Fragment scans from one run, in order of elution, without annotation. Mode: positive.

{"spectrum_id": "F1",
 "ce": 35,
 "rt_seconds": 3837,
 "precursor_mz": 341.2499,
 "peaks": [[120.930, 2], [135.080, 4], [160.868, 3], [209.129, 4], [305.215, 5], [323.257, 100], [324.356, 2]]}

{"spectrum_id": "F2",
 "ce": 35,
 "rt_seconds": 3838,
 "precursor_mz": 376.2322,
 "peaks": [[157.018, 11], [165.080, 13], [181.197, 12], [220.040, 12], [246.765, 8], [300.217, 12], [312.843, 11], [317.236, 26], [331.320, 13], [340.298, 16], [341.164, 16], [345.133, 29], [358.280, 100], [359.096, 14]]}

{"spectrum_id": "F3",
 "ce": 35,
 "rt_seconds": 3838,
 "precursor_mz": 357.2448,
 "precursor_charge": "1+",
 "peaks": [[138.877, 5], [140.910, 5], [189.222, 3], [211.039, 3], [251.301, 12], [265.181, 4], [271.107, 9], [294.019, 3], [310.051, 5], [323.163, 23], [324.247, 3], [331.046, 10], [340.675, 9], [341.275, 100]]}

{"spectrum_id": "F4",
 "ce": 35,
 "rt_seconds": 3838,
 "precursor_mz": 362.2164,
 "peaks": [[106.964, 7], [123.161, 9], [169.192, 32], [235.134, 11], [277.265, 11], [295.190, 7], [299.066, 22], [305.061, 20], [318.092, 8], [320.831, 18], [327.155, 17], [334.398, 8], [344.349, 100], [345.218, 19]]}

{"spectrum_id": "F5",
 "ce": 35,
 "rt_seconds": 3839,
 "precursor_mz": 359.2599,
 "peaks": [[209.227, 4], [225.068, 4], [251.028, 3], [255.148, 11], [267.098, 3], [270.973, 6], [310.077, 2], [313.167, 4], [316.917, 3], [323.314, 14], [341.206, 100], [342.330, 2]]}

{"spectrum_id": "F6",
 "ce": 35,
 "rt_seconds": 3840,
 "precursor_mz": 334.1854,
 "peaks": [[112.930, 26], [137.069, 17], [139.067, 19], [167.073, 25], [168.956, 32], [170.886, 73], [215.135, 15], [276.075, 16], [288.150, 19], [289.302, 18], [293.210, 19], [299.244, 18], [316.161, 100], [317.039, 56]]}

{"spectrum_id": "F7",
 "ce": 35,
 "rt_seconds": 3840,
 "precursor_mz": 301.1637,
 "peaks": [[137.167, 7], [171.075, 7], [172.977, 6], [197.098, 5], [201.236, 6], [223.120, 7], [243.253, 6], [255.034, 14], [259.928, 8], [264.770, 5], [269.115, 24], [283.148, 100], [284.133, 27], [287.175, 6]]}

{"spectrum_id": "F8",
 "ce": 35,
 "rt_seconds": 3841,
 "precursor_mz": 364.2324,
 "peaks": [[109.147, 10], [113.015, 14], [129.157, 10], [149.050, 9], [157.155, 12], [163.016, 11], [169.072, 10], [242.255, 8], [317.933, 9], [319.077, 13], [321.945, 9], [328.676, 23], [346.108, 100], [347.035, 30]]}

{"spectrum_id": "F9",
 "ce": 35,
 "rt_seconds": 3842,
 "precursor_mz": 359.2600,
 "peaks": [[160.879, 3], [196.959, 3], [200.836, 3], [219.259, 4], [229.240, 3], [251.278, 4], [255.132, 8], [271.091, 3], [303.146, 5], [313.053, 10], [323.276, 29], [339.035, 6], [341.157, 100], [342.367, 7]]}

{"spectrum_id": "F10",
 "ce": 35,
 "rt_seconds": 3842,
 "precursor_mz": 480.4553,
 "peaks": [[235.191, 30], [244.988, 24], [389.971, 19], [392.481, 57], [393.466, 22], [395.161, 20], [417.438, 36], [422.037, 35], [423.954, 23], [435.075, 18], [439.239, 25], [444.529, 28], [462.187, 100], [463.105, 51]]}

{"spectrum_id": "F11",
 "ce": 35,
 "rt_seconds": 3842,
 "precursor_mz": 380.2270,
 "peaks": [[251.126, 7], [257.873, 8], [277.262, 7], [291.235, 5], [292.025, 6], [299.053, 10], [317.223, 6], [320.246, 5], [321.268, 12], [334.206, 6], [345.052, 6], [347.027, 10], [356.742, 5], [362.305, 100]]}

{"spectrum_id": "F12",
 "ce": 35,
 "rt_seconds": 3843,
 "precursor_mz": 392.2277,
 "peaks": [[149.081, 100], [149.961, 23], [166.919, 18], [227.102, 5], [235.157, 5], [259.811, 11], [261.048, 7], [278.844, 16], [279.961, 13], [315.365, 4], [332.299, 9], [346.238, 6], [374.415, 32], [375.206, 14]]}

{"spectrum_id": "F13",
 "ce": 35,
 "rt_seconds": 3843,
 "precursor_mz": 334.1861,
 "peaks": [[97.036, 23], [101.025, 20], [113.053, 16], [115.106, 15], [153.183, 16], [167.018, 28], [169.063, 23], [171.001, 31], [257.000, 21], [274.147, 22], [285.186, 41], [288.360, 27], [316.165, 100], [317.072, 38]]}

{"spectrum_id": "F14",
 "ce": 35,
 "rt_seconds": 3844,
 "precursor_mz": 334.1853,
 "peaks": [[100.903, 28], [108.981, 27], [113.030, 22], [114.899, 12], [149.034, 56], [167.091, 46], [169.085, 31], [170.847, 27], [184.183, 11], [288.299, 24], [288.922, 17], [299.007, 26], [316.212, 100], [317.016, 54]]}

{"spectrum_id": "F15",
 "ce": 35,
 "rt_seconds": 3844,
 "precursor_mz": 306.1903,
 "peaks": [[96.922, 4], [112.885, 3], [115.048, 4], [169.064, 9], [214.980, 4], [216.069, 4], [222.070, 7], [223.122, 3], [230.180, 4], [260.183, 9], [265.037, 40], [285.030, 6], [288.291, 100], [289.168, 40]]}

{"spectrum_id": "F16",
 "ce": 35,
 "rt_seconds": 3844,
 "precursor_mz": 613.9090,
 "peaks": [[311.144, 40], [369.078, 49], [381.286, 30], [443.086, 29], [451.340, 28], [476.087, 54], [485.125, 28], [539.395, 84], [553.351, 59], [562.722, 50], [577.147, 35], [595.344, 48], [596.308, 100], [604.391, 38]]}

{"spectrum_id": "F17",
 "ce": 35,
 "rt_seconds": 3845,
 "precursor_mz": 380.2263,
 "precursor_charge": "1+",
 "peaks": [[114.952, 5], [196.083, 6], [233.734, 5], [246.235, 6], [275.222, 5], [292.069, 6], [304.219, 6], [318.243, 6], [322.153, 11], [335.175, 14], [348.896, 6], [356.759, 6], [362.250, 100], [363.162, 40]]}

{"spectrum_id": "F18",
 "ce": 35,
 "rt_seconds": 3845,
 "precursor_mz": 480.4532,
 "peaks": [[169.097, 22], [198.970, 28], [274.778, 23], [373.996, 36], [378.277, 21], [393.448, 20], [420.002, 23], [420.989, 28], [423.402, 26], [434.166, 23], [439.241, 54], [445.007, 43], [462.239, 32], [463.423, 100]]}

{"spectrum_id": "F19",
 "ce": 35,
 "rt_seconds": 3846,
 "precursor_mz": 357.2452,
 "peaks": [[321.261, 8], [329.260, 3], [339.296, 100]]}

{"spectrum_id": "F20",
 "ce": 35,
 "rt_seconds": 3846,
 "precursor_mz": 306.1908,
 "peaks": [[96.943, 11], [111.148, 8], [169.153, 14], [218.101, 8], [221.133, 11], [228.990, 12], [245.078, 9], [253.025, 15], [264.056, 12], [265.067, 49], [271.232, 24], [280.139, 8], [288.000, 100], [289.008, 70]]}

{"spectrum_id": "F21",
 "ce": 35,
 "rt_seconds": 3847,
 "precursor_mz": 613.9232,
 "peaks": [[256.237, 28], [369.339, 14], [379.386, 14], [396.167, 19], [398.372, 17], [400.323, 15], [421.162, 24], [439.231, 25], [514.813, 17], [553.086, 24], [555.444, 39], [585.635, 17], [595.541, 100], [596.432, 21]]}

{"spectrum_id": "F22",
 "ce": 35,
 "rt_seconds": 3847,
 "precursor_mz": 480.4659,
 "peaks": [[377.872, 25], [380.338, 30], [383.215, 26], [393.477, 30], [421.209, 40], [423.000, 52], [434.214, 30], [437.164, 29], [439.034, 59], [444.411, 43], [451.236, 68], [462.437, 100], [463.358, 39], [470.844, 66]]}

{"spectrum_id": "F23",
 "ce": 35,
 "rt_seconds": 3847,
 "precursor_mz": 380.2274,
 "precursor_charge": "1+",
 "peaks": [[152.010, 6], [181.086, 7], [191.058, 8], [222.960, 5], [292.219, 10], [293.196, 5], [296.308, 5], [301.939, 9], [335.068, 8], [339.071, 17], [344.266, 17], [352.433, 10], [362.157, 100], [363.052, 32]]}

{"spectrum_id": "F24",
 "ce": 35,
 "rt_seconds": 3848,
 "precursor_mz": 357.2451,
 "peaks": [[283.015, 3], [311.213, 2], [315.881, 4], [321.316, 7], [339.304, 100]]}

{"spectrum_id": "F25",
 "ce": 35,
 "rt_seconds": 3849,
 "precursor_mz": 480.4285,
 "peaks": [[292.102, 9], [366.136, 12], [384.102, 22], [420.194, 12], [421.067, 13], [423.400, 8], [434.357, 8], [435.329, 9], [445.317, 15], [451.076, 14], [460.160, 11], [461.419, 20], [462.451, 100], [463.424, 32]]}

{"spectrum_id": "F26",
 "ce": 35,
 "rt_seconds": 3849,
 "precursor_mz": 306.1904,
 "peaks": [[96.943, 13], [98.929, 15], [101.076, 22], [110.991, 14], [113.047, 38], [168.041, 13], [242.994, 17], [256.764, 15], [264.275, 17], [265.096, 38], [271.131, 21], [283.208, 18], [288.108, 100], [289.004, 76]]}

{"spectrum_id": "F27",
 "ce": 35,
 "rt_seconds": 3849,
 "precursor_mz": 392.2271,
 "peaks": [[141.093, 7], [148.980, 100], [149.967, 41], [152.979, 7], [166.988, 44], [167.950, 8], [278.766, 18], [279.976, 35], [316.217, 9], [343.140, 11], [356.714, 8], [374.287, 33], [375.050, 14], [383.694, 8]]}

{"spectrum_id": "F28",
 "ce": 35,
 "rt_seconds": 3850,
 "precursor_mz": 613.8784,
 "peaks": [[233.084, 55], [251.096, 59], [268.960, 48], [321.107, 61], [406.412, 90], [421.227, 96], [481.039, 59], [495.743, 68], [497.318, 49], [525.146, 75], [539.457, 87], [553.198, 100], [595.236, 63], [596.185, 95]]}

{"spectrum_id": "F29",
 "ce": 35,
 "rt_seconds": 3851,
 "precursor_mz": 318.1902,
 "peaks": [[109.091, 3], [155.016, 3], [179.039, 4], [183.125, 4], [186.910, 3], [200.966, 4], [241.022, 9], [242.736, 4], [268.803, 3], [272.012, 5], [282.987, 22], [287.307, 8], [300.328, 39], [301.059, 100]]}

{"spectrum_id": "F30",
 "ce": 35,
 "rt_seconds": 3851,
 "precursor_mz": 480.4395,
 "peaks": [[154.911, 29], [166.793, 21], [169.089, 33], [185.006, 23], [244.279, 23], [258.185, 26], [328.099, 32], [334.228, 17], [420.514, 27], [422.349, 45], [427.009, 48], [445.048, 33], [461.984, 100], [463.266, 39]]}

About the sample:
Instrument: LTQ-FT (Thermo Fisher Scientific)
This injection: a blank or control run
Title: LC-MS analysis of parsley
